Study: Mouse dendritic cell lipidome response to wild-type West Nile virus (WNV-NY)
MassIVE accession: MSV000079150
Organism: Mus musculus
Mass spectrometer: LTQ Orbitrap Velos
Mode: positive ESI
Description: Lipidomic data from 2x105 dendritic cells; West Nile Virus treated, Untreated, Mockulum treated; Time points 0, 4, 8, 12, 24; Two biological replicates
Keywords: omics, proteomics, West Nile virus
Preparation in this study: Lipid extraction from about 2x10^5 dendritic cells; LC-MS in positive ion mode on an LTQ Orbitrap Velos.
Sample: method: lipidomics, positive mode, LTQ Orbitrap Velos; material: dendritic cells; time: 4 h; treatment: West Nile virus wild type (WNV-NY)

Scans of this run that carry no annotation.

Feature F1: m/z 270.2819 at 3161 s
[
253.171:0.02
252.252:0.16
242.192:0.03
228.280:0.03
213.174:0.03
188.182:0.03
158.974:0.03
158.149:1.00
]

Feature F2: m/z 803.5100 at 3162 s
[
786.618:0.33
785.881:0.51
784.895:0.12
768.621:0.13
730.432:0.30
617.504:0.11
221.184:0.24
220.097:0.65
219.118:1.00
182.151:0.23
]

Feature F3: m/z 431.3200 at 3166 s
[
413.081:0.17
361.031:0.13
312.302:0.12
311.296:0.06
210.952:0.17
208.955:0.29
167.035:0.05
149.025:0.60
125.134:0.26
98.985:1.00
]

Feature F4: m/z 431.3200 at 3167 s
[
413.272:0.35
375.239:0.17
320.900:0.71
319.014:0.28
307.235:0.75
291.191:0.18
289.030:0.60
273.074:0.31
141.042:0.37
125.094:1.00
]

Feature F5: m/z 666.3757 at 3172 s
[
621.317:1.00
565.254:0.16
509.190:0.38
453.128:0.06
433.158:0.04
335.180:0.11
279.117:0.08
271.208:0.06
223.054:0.03
215.146:0.03
]

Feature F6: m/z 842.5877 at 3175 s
[
831.750:0.55
825.785:0.96
824.854:1.00
757.173:0.57
752.484:0.33
686.332:0.46
582.589:0.55
571.431:0.36
559.447:0.39
512.287:0.48
]

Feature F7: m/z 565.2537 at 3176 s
[
547.544:0.05
509.154:1.00
453.029:0.09
335.097:0.20
309.364:0.08
281.312:0.06
279.056:0.08
271.149:0.11
241.117:0.06
215.144:0.04
]

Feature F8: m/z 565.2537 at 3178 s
[
548.355:0.04
547.490:0.05
509.212:1.00
453.216:0.07
335.229:0.17
281.258:0.07
279.165:0.07
271.197:0.12
241.161:0.04
215.148:0.05
]

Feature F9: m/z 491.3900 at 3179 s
[
483.154:0.10
474.412:0.29
473.326:0.95
463.436:0.09
455.302:0.09
446.431:0.11
433.334:0.09
431.398:0.14
387.413:0.07
270.240:1.00
]

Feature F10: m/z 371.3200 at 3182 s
[
353.047:0.03
329.010:0.13
311.000:0.09
268.953:0.08
195.038:1.00
159.016:0.02
129.056:0.03
118.985:0.02
116.969:0.14
]

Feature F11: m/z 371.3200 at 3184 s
[
355.122:0.33
353.144:0.14
329.043:0.45
295.003:0.06
259.177:1.00
241.125:0.25
194.993:0.09
147.029:0.26
129.001:0.30
111.093:0.06
]

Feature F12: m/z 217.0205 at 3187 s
[
199.935:0.08
199.081:1.00
176.011:0.08
173.107:0.18
158.028:0.15
155.115:0.54
132.919:0.09
129.111:0.21
119.096:0.15
115.047:0.09
]

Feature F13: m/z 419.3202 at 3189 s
[
293.211:0.25
289.235:0.12
279.152:0.03
275.127:1.00
261.052:0.17
149.045:0.19
141.107:0.12
127.077:0.59
113.145:0.09
99.115:0.04
]

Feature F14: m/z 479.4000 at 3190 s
[
462.148:0.04
461.364:0.15
434.334:1.00
433.283:0.12
425.472:0.02
407.456:0.03
]

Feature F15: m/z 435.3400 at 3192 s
[
435.346:1.00
409.381:0.07
326.953:0.07
210.952:0.13
150.028:0.22
149.024:0.35
126.874:0.07
116.148:0.09
109.103:0.12
98.985:0.74
]

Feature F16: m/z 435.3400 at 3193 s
[
417.462:1.00
323.036:0.68
295.162:0.56
291.198:0.26
277.150:0.26
276.204:0.31
142.091:0.31
141.118:0.38
128.142:0.26
127.150:0.30
]

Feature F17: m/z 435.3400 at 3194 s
[
417.342:1.00
323.023:0.49
308.190:0.30
295.078:0.47
290.305:0.26
277.195:0.33
141.142:0.34
128.110:0.32
127.166:0.34
85.066:0.46
]

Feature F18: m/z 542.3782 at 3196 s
[
533.823:0.03
525.993:0.05
525.363:0.98
524.434:0.50
507.361:1.00
496.318:0.02
495.358:0.51
477.324:0.10
465.332:0.05
410.322:0.06
]

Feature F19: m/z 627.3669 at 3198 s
[
610.582:0.77
609.502:1.00
584.881:0.56
569.400:0.72
567.333:0.54
542.081:0.29
540.515:0.24
353.157:0.33
341.294:0.66
195.102:0.44
]

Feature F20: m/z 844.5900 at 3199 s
[
834.981:0.90
827.696:1.00
826.856:0.70
825.710:0.43
809.458:0.42
788.612:0.78
785.060:0.45
768.036:0.51
759.207:0.80
659.542:0.66
]

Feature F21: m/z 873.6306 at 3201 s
[
856.708:0.12
855.400:0.09
812.802:0.06
810.672:0.07
789.198:0.05
788.005:0.04
685.722:0.05
591.625:0.04
455.373:0.90
441.337:1.00
]

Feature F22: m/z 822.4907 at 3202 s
[
805.770:0.35
804.691:0.28
803.697:0.14
766.620:0.23
605.509:0.14
604.401:1.00
577.743:0.33
551.558:0.81
549.615:0.47
386.276:0.18
]

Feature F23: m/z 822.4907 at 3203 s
[
805.433:0.40
766.566:0.49
605.453:0.27
604.437:0.87
586.453:0.37
551.571:0.89
550.505:0.23
549.567:1.00
523.497:0.63
386.181:0.23
]

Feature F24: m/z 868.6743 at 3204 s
[
861.229:0.59
852.546:0.33
851.670:0.50
851.049:1.00
825.017:0.73
810.774:0.61
760.064:0.30
696.431:0.80
613.721:0.48
600.277:0.31
]

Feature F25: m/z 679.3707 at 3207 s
[
662.620:1.00
661.468:0.88
657.077:0.23
643.613:0.34
621.441:0.30
401.117:0.37
393.429:0.23
359.399:0.59
323.265:0.75
235.261:0.29
]

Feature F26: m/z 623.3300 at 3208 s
[
623.323:1.00
435.164:0.36
434.161:0.54
433.158:0.23
379.101:0.06
378.099:0.11
245.000:0.14
148.122:0.10
147.118:0.16
117.011:0.19
]

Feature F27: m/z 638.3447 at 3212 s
[
582.251:1.00
581.250:0.13
526.188:0.31
525.186:0.09
509.175:0.03
440.326:0.03
394.094:0.08
393.089:0.08
384.804:0.03
177.113:0.03
]

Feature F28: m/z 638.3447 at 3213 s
[
629.932:0.02
621.509:0.41
620.878:0.15
603.432:0.02
583.313:0.09
582.308:1.00
581.240:0.13
526.289:0.04
525.224:0.02
]

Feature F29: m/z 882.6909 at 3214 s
[
864.779:0.65
839.351:0.60
627.711:0.53
625.456:0.91
613.329:0.78
600.609:0.74
599.555:0.85
580.982:1.00
545.248:0.59
525.739:0.61
]

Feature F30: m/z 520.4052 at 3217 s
[
511.974:0.04
504.173:0.05
503.419:1.00
502.588:0.35
485.531:0.07
475.321:0.22
461.189:0.07
460.378:0.06
433.315:0.19
185.123:0.06
]

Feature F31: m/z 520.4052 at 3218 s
[
511.377:0.09
503.438:1.00
502.552:0.52
501.453:0.08
485.467:0.07
475.427:0.19
460.425:0.08
434.118:0.09
433.221:0.35
185.228:0.13
]

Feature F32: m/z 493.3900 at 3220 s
[
475.506:1.00
457.446:0.07
448.382:0.95
447.336:0.12
439.463:0.13
434.400:0.12
433.458:0.10
403.482:0.51
267.239:0.08
255.234:0.07
]

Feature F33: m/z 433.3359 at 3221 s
[
307.142:0.47
293.135:0.68
289.060:1.00
275.170:0.82
273.840:0.05
148.999:0.10
141.030:0.74
127.049:0.81
99.077:0.23
85.121:0.59
]

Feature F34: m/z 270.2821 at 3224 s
[
253.206:0.03
252.212:0.17
234.235:0.02
228.277:0.02
210.165:0.03
182.160:0.02
172.217:0.04
158.121:1.00
83.069:0.02
]

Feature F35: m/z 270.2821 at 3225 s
[
253.089:0.03
252.259:0.21
234.181:0.04
233.199:0.05
228.156:0.03
214.145:0.02
210.051:0.04
158.832:0.03
158.084:1.00
71.075:0.04
]

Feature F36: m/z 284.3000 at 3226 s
[
284.300:0.63
267.245:1.00
266.292:0.18
256.309:0.32
249.229:0.44
239.157:0.07
228.158:0.05
223.027:0.07
200.187:0.05
178.146:0.05
]

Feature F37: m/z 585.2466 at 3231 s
[
568.339:1.00
567.649:0.51
566.379:0.09
539.403:0.02
527.230:0.03
441.035:0.02
353.274:0.03
339.950:0.22
339.204:0.04
211.157:0.17
]

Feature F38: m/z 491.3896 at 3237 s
[
474.381:0.24
473.413:1.00
455.263:0.14
446.457:0.44
445.269:0.20
431.269:0.16
428.014:0.13
373.674:0.11
287.233:0.13
263.153:0.11
]

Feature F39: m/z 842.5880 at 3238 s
[
825.479:1.00
824.293:0.67
808.249:0.27
799.713:0.24
752.585:0.29
586.617:0.24
573.530:0.23
564.564:0.26
560.445:0.24
455.313:0.23
]

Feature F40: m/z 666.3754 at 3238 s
[
621.316:1.00
565.253:0.14
509.190:0.43
453.126:0.08
433.158:0.07
335.180:0.10
279.117:0.10
271.208:0.07
223.054:0.04
215.146:0.04
]

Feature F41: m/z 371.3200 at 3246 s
[
353.047:0.04
329.010:0.12
310.999:0.10
268.952:0.08
195.038:1.00
159.017:0.02
129.056:0.04
118.985:0.02
116.969:0.12
111.045:0.02
]

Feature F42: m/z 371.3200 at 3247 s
[
355.094:0.25
353.172:0.10
329.001:0.38
295.070:0.04
259.152:1.00
241.161:0.23
195.039:0.09
147.014:0.30
128.986:0.34
111.012:0.05
]

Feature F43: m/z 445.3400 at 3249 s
[
428.980:0.54
427.353:0.09
307.133:1.00
305.323:0.14
289.226:0.24
287.198:0.09
149.047:0.08
141.094:0.21
139.093:0.31
99.122:0.07
]

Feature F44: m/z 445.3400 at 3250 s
[
429.113:0.35
428.437:0.06
427.467:0.17
307.169:1.00
305.193:0.24
289.240:0.20
287.133:0.18
166.993:0.09
149.001:0.07
139.119:0.51
]

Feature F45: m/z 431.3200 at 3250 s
[
413.082:0.10
361.030:0.15
320.923:0.07
312.302:0.06
210.952:0.18
208.955:0.36
153.194:0.03
149.025:0.34
125.134:0.16
98.985:1.00
]

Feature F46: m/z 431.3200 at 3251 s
[
413.328:0.38
375.236:0.33
343.047:0.36
320.897:0.81
319.012:0.54
307.230:0.74
289.178:0.59
287.205:0.15
273.106:0.32
125.022:1.00
]

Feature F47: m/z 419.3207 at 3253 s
[
401.329:0.09
293.137:0.17
289.128:0.17
275.116:1.00
261.087:0.15
149.011:0.37
141.148:0.08
127.104:0.49
113.130:0.07
85.090:0.18
]

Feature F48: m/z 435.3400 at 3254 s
[
417.502:0.41
291.224:1.00
290.189:0.79
277.140:0.70
276.191:0.72
275.200:0.39
142.110:0.57
141.114:0.70
128.095:0.67
127.046:0.83
]

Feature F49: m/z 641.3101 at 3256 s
[
624.415:1.00
623.807:0.54
623.022:0.16
622.067:0.09
619.498:0.04
557.105:0.04
543.542:0.04
340.059:0.38
283.350:0.11
267.212:0.68
]

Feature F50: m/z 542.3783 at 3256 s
[
507.339:0.21
271.051:0.69
261.031:0.04
259.015:0.27
255.055:0.11
253.040:0.07
243.020:1.00
230.983:0.03
214.986:0.05
101.061:0.06
]

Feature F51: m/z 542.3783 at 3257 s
[
534.347:0.02
526.160:0.02
525.351:0.84
524.455:0.47
507.350:1.00
495.368:0.55
477.323:0.04
465.260:0.05
410.333:0.05
]

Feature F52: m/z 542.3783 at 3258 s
[
534.095:0.03
526.769:0.03
525.404:1.00
524.443:0.48
507.374:0.93
496.297:0.02
495.352:0.53
477.428:0.07
465.404:0.03
410.343:0.07
]

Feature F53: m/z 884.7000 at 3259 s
[
866.971:0.71
841.740:0.55
826.360:0.48
824.981:1.00
823.410:0.87
798.517:0.54
699.211:0.71
681.540:0.63
480.535:0.58
425.328:0.61
]

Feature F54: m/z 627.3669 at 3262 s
[
610.638:0.46
609.520:0.87
592.646:0.36
585.199:0.56
571.472:0.39
569.369:0.50
542.091:0.45
341.319:0.40
264.263:0.34
195.074:1.00
]

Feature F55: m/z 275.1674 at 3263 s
[
257.182:1.00
247.260:0.08
233.117:0.09
215.172:0.11
205.258:0.14
201.118:0.13
179.212:0.07
175.193:0.09
137.112:0.09
107.134:0.15
]

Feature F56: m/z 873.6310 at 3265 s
[
856.408:0.30
855.597:0.12
843.661:0.05
815.410:0.08
716.026:0.05
589.435:0.05
455.390:1.00
441.403:0.78
311.234:0.06
309.346:0.12
]

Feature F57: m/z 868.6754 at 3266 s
[
860.106:0.51
851.358:0.82
850.640:1.00
849.043:0.92
841.015:0.58
824.658:0.53
783.562:0.98
773.450:0.68
683.598:0.61
567.386:0.58
]

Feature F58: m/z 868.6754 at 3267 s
[
859.457:1.00
852.024:0.68
850.906:0.75
810.692:0.39
808.425:0.54
774.124:0.34
753.880:0.40
683.668:0.70
648.237:0.37
455.553:0.41
]

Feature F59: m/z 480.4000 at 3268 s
[
471.862:0.02
463.464:0.15
462.436:0.10
435.370:1.00
434.374:0.12
426.505:0.03
409.373:0.03
395.325:0.03
354.265:0.07
246.209:0.03
]

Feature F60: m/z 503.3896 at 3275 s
[
486.355:0.95
485.368:1.00
470.371:0.12
459.330:0.09
458.255:0.18
447.413:0.41
415.250:0.12
396.366:0.11
299.098:0.14
281.127:0.34
]

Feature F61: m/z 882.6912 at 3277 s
[
865.946:0.69
864.589:0.81
824.702:0.47
797.490:0.85
664.439:1.00
626.556:0.54
609.634:0.68
600.716:0.66
599.624:0.64
580.645:0.83
]

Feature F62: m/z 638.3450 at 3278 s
[
582.251:1.00
581.245:0.09
556.864:0.02
540.064:0.03
526.188:0.29
525.185:0.10
394.092:0.07
393.091:0.12
337.026:0.06
283.261:0.03
]

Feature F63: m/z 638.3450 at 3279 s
[
621.408:0.46
620.645:0.13
583.239:0.05
582.268:1.00
581.163:0.20
577.467:0.02
526.299:0.03
]

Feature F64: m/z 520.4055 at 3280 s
[
514.469:0.07
511.925:0.06
503.405:1.00
502.555:0.43
501.699:0.14
485.467:0.06
476.448:0.07
448.477:0.07
435.779:0.05
433.419:0.48
]

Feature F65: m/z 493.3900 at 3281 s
[
484.591:0.10
476.472:0.09
475.407:0.80
448.358:1.00
447.395:0.20
437.161:0.12
434.337:0.14
421.435:0.42
419.381:0.13
403.366:0.26
]

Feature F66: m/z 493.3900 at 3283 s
[
475.500:0.64
457.443:0.08
451.128:0.05
448.425:1.00
447.319:0.14
437.238:0.05
434.323:0.21
433.350:0.05
422.029:0.06
421.410:0.44
]

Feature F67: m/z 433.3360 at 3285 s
[
307.142:0.34
293.206:0.33
289.131:0.85
287.149:0.03
275.066:1.00
148.935:0.14
141.090:0.71
127.082:0.69
99.070:0.19
85.075:0.55
]

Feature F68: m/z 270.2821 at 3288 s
[
252.124:0.15
212.153:0.05
211.038:0.02
158.133:1.00
156.161:0.03
123.114:0.03
]

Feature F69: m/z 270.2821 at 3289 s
[
253.099:0.07
252.203:0.22
229.210:0.03
209.232:0.02
198.144:0.03
172.089:0.06
158.073:1.00
98.108:0.03
]

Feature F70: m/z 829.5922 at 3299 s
[
815.991:0.10
812.445:0.18
811.527:0.31
786.190:0.07
771.476:0.14
769.364:0.09
574.659:0.09
573.455:0.08
309.198:0.11
219.180:1.00
]

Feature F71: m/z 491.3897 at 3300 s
[
482.778:0.10
482.161:0.12
474.480:0.20
473.481:0.37
446.223:1.00
433.475:0.12
431.435:0.08
421.409:0.10
419.203:0.07
377.299:0.08
]

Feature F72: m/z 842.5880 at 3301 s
[
825.820:1.00
824.611:0.44
808.250:0.60
799.761:0.48
785.732:0.71
766.373:0.44
657.639:0.71
573.462:0.65
559.431:0.65
367.444:0.43
]

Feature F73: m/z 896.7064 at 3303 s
[
879.543:1.00
867.995:0.38
838.637:0.39
836.694:0.37
678.359:0.47
664.828:0.35
640.867:0.44
615.321:0.56
613.884:0.32
577.724:0.50
]

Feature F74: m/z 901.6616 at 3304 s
[
884.891:0.38
884.074:0.48
831.327:0.86
816.970:0.31
685.421:0.55
681.640:0.30
485.278:0.40
469.414:0.77
455.342:1.00
379.274:0.35
]

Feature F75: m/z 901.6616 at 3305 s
[
884.765:0.48
883.848:0.79
865.837:0.38
839.921:0.89
713.619:0.40
602.742:0.97
601.626:0.41
469.452:0.79
455.424:1.00
325.180:0.37
]

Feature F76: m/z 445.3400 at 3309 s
[
429.094:0.20
427.465:0.07
307.130:1.00
305.111:0.16
289.066:0.48
287.117:0.28
148.976:0.07
141.083:0.50
139.079:0.70
99.095:0.10
]

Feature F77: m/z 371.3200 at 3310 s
[
355.117:0.25
353.203:0.13
328.972:0.36
294.986:0.04
259.123:1.00
241.104:0.23
195.041:0.08
146.946:0.27
128.967:0.30
111.085:0.08
]

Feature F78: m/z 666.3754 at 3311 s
[
621.316:1.00
565.254:0.16
509.190:0.42
453.128:0.07
433.158:0.05
335.180:0.11
279.117:0.08
271.208:0.07
223.054:0.03
215.145:0.03
]

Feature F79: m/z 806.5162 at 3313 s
[
806.515:1.00
588.346:0.15
370.177:0.21
241.159:0.04
219.176:0.04
184.075:0.08
152.008:0.06
]

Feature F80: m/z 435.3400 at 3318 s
[
417.317:0.62
295.170:0.27
291.165:0.97
290.117:0.87
277.145:1.00
276.139:0.82
142.177:0.60
141.094:0.80
128.043:0.45
127.078:0.68
]

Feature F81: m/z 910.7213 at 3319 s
[
893.434:1.00
892.398:0.70
888.365:0.29
867.224:0.22
850.232:0.27
826.105:0.23
797.646:0.21
738.303:0.24
688.856:0.28
570.372:0.25
]

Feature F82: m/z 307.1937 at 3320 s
[
289.097:0.27
251.158:0.03
233.134:0.03
166.982:0.68
148.979:1.00
141.098:0.19
99.131:0.12
85.073:0.25
]

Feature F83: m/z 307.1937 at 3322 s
[
289.197:0.22
166.998:0.57
149.849:0.03
148.991:1.00
141.088:0.20
85.118:0.40
83.120:0.04
]

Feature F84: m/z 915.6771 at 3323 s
[
898.142:0.10
887.046:0.09
853.964:0.07
851.852:0.11
831.384:0.06
830.751:0.19
755.712:0.10
716.319:0.06
503.965:0.06
469.463:1.00
]

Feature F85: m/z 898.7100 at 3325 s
[
881.727:0.82
880.821:1.00
879.692:0.70
777.530:0.64
767.696:0.66
763.989:0.39
533.347:0.34
526.779:0.50
343.052:0.42
211.103:0.37
]

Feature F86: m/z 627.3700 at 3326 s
[
604.434:0.06
540.891:0.13
469.334:0.14
451.984:0.08
450.982:1.00
437.236:0.06
366.889:0.10
353.049:0.16
277.222:0.06
276.896:0.06
]

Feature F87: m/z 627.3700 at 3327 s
[
615.835:0.39
610.598:0.27
609.497:1.00
584.909:0.29
571.301:0.19
567.152:0.23
564.392:0.26
491.791:0.17
469.349:0.55
194.982:0.34
]

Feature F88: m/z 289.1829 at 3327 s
[
271.245:0.48
271.206:0.39
224.968:1.00
174.917:0.93
172.973:0.83
162.975:0.97
160.977:0.55
125.001:0.86
106.088:0.58
98.985:0.76
]

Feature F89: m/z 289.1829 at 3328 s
[
271.206:1.00
259.128:0.07
243.261:0.08
228.987:0.20
219.167:0.19
218.094:0.08
206.937:0.09
187.008:0.08
161.183:0.09
107.133:0.09
]

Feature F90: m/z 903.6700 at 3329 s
[
886.969:1.00
885.681:0.57
876.879:0.25
837.767:0.22
818.986:0.30
689.501:0.21
604.480:0.59
603.622:0.40
470.469:0.30
337.167:0.17
]

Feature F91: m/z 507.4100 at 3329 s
[
271.051:0.82
259.015:0.28
255.056:0.15
253.040:0.14
243.019:1.00
241.004:0.07
225.009:0.05
214.988:0.09
123.118:0.04
109.102:0.07
]

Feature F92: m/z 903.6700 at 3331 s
[
901.318:0.34
886.856:1.00
885.707:0.45
819.054:0.45
673.937:0.24
621.902:0.34
604.625:0.99
603.731:0.96
471.368:0.33
469.473:0.29
]

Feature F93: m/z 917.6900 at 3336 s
[
900.726:0.78
899.876:1.00
889.469:0.34
882.647:0.37
833.518:0.23
791.756:0.24
671.690:0.26
471.332:0.37
470.469:0.76
309.275:0.21
]

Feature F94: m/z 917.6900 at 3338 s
[
900.435:0.53
899.420:1.00
864.713:0.35
827.454:0.23
813.572:0.24
471.441:0.76
470.672:0.42
469.361:0.76
397.345:0.26
310.305:0.21
]

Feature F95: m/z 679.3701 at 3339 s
[
662.593:1.00
661.364:0.32
649.434:0.17
644.607:0.22
621.002:0.31
619.676:0.18
605.732:0.17
539.237:0.28
522.715:0.26
184.044:0.19
]

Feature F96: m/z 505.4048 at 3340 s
[
496.943:0.16
488.394:0.34
487.453:1.00
470.449:0.16
447.353:0.15
433.529:0.15
421.268:0.19
413.142:0.21
377.366:0.22
305.108:0.15
]

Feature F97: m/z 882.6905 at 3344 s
[
865.156:0.64
808.769:0.44
798.148:0.48
786.148:0.44
714.575:0.46
664.513:0.52
623.663:0.38
599.600:1.00
539.261:0.43
471.390:0.38
]

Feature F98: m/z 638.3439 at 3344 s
[
582.252:1.00
581.244:0.11
533.698:0.08
526.188:0.74
525.185:0.23
394.094:0.42
393.092:0.43
338.031:0.23
337.027:0.42
147.119:0.14
]

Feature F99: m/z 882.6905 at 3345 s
[
874.319:0.71
873.067:0.77
864.792:0.48
846.679:0.63
838.454:0.48
822.531:0.48
796.854:1.00
782.134:0.48
580.539:0.46
358.006:0.44
]

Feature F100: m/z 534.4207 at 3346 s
[
527.081:0.06
525.405:0.05
518.707:0.05
517.423:0.18
516.513:0.22
515.583:0.08
506.671:0.06
489.592:0.05
447.441:1.00
446.457:0.07
]

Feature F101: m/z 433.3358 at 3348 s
[
415.290:0.03
307.225:0.18
293.150:0.19
289.133:0.92
275.121:1.00
273.751:0.03
148.991:0.23
141.076:0.71
127.122:0.52
99.108:0.15
]

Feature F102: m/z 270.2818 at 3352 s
[
253.132:0.25
252.160:0.34
243.212:0.08
240.191:0.04
235.219:0.05
228.233:0.04
196.217:0.05
159.022:0.09
158.095:1.00
153.024:0.04
]

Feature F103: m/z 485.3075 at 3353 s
[
468.390:0.36
467.415:1.00
463.353:0.09
449.699:0.13
419.416:0.08
416.419:0.08
377.395:0.09
359.368:0.08
331.212:0.11
229.254:0.09
]

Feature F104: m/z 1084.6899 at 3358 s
[
1083.005:0.13
1067.762:0.29
1066.951:0.16
1049.296:0.17
1024.600:0.18
944.036:0.12
767.700:1.00
723.649:0.20
503.566:0.11
485.362:0.10
]

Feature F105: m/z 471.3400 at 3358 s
[
471.339:1.00
331.182:0.14
330.179:0.14
329.175:0.05
267.844:0.01
190.021:0.01
189.019:0.01
182.784:0.01
172.011:0.01
171.007:0.02
]

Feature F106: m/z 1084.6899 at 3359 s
[
1066.641:0.10
1049.831:0.50
999.414:0.17
945.382:0.10
910.986:0.20
897.801:0.10
859.288:0.21
767.570:1.00
371.279:0.11
338.189:0.09
]

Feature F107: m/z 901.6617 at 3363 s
[
884.968:0.22
883.981:0.60
874.893:0.21
858.119:0.22
841.732:0.24
684.534:0.22
602.530:0.32
469.490:0.73
455.500:1.00
454.650:0.20
]

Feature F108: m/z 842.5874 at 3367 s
[
825.676:0.42
824.638:1.00
808.364:0.26
807.656:0.31
689.389:0.38
657.703:0.38
630.422:0.28
586.415:0.31
585.456:0.36
505.087:0.43
]

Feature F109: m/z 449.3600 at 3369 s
[
309.155:0.83
308.197:0.54
291.134:0.89
290.148:0.85
289.201:0.29
143.090:0.26
142.086:0.88
141.085:1.00
99.116:0.35
85.112:0.57
]

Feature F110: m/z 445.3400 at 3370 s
[
429.077:0.31
427.318:0.15
307.159:0.88
305.148:0.17
289.066:0.92
287.011:0.64
141.088:0.57
139.051:1.00
99.074:0.18
85.075:0.18
]

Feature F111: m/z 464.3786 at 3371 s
[
455.527:0.09
447.425:0.42
446.469:1.00
428.410:0.07
419.193:0.72
417.391:0.19
408.393:0.08
404.117:0.11
392.485:0.10
310.275:0.08
]

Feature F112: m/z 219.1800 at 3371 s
[
219.176:1.00
203.145:0.01
141.002:0.15
105.046:0.01
95.050:0.01
]

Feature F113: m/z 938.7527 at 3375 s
[
921.694:0.96
909.573:0.56
907.399:0.95
903.410:0.87
819.368:0.66
808.740:0.78
755.372:0.68
750.839:0.76
735.717:0.43
665.637:1.00
]

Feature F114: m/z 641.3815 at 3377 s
[
641.372:0.18
624.366:0.19
623.567:0.86
622.876:0.13
585.483:0.07
366.292:0.04
311.310:0.05
283.256:0.16
267.159:0.06
194.943:1.00
]

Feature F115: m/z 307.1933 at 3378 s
[
289.073:0.20
166.958:0.42
148.971:1.00
141.087:0.25
99.109:0.10
85.107:0.26
71.082:0.10
]

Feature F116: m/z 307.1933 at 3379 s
[
289.265:0.17
166.993:0.46
148.994:1.00
141.117:0.22
71.104:0.10
]

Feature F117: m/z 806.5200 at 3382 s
[
806.515:1.00
588.346:0.14
370.177:0.20
241.159:0.03
219.176:0.04
184.075:0.08
152.008:0.05
]

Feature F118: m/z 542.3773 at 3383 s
[
507.338:0.17
271.051:0.64
259.014:0.28
255.056:0.13
253.041:0.09
243.019:1.00
241.003:0.05
230.983:0.04
225.007:0.05
214.986:0.04
]
